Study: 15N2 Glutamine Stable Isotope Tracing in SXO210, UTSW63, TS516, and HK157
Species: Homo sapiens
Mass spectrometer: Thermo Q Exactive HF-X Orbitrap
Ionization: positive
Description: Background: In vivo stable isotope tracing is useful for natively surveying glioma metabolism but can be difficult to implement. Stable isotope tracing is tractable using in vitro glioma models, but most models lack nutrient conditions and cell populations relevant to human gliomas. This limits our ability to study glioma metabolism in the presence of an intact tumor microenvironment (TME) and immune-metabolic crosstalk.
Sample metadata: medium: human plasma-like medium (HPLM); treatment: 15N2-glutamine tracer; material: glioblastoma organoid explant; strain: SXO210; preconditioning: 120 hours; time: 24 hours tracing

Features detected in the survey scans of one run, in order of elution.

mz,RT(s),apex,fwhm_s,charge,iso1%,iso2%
104.107,815,1.3e5,10,-,-,-
370.294,815,9.4e4,47,-,-,-
296.101,815,7.0e4,17,-,-,-
207.123,815,5.8e4,22,-,-,-
150.108,815,4.9e4,21,-,-,-
189.178,815,4.8e4,6,-,-,-
194.997,815,4.8e4,24,-,-,-
429.086,816,6.9e5,84,-,-,-
223.063,816,4.1e5,109,-,-,-
350.014,816,1.3e5,7,-,-,-
250.177,816,8.4e4,30,-,-,-
438.839,816,6.3e4,24,-,-,-
388.126,816,6.1e4,35,-,-,-
466.139,816,4.4e4,32,-,-,-
91.094,816,4.1e4,10,-,-,-
122.056,817,1.2e5,12,-,-,-
386.151,817,8.0e4,15,-,-,-
248.953,817,6.8e4,14,-,-,-
107.089,817,5.4e4,58,-,-,-
318.299,817,4.8e4,21,-,-,-
157.133,817,3.9e4,39,-,-,-
297.959,817,3.3e4,16,-,-,-
397.293,817,3.2e4,9,-,-,-
165.050,819,1.1e5,76,-,-,-
120.102,819,1.0e5,28,-,-,-
117.102,819,7.3e4,10,-,-,-
404.947,819,3.4e4,10,-,-,-
74.096,820,1.2e6,15,-,-,-
95.085,820,9.6e4,70,-,-,-
114.055,820,6.9e4,46,-,-,-
454.813,820,6.4e4,22,-,-,-
122.070,820,5.3e4,25,-,-,-
208.990,820,4.4e4,31,-,-,-
293.003,820,3.5e4,10,-,-,-
225.203,821,1.3e5,18,-,-,-
96.044,821,1.2e5,70,-,-,-
212.104,821,1.0e5,10,-,-,-
496.866,821,6.0e4,5,-,-,-
115.094,821,4.8e4,54,-,-,-
158.012,821,3.3e4,10,-,-,-
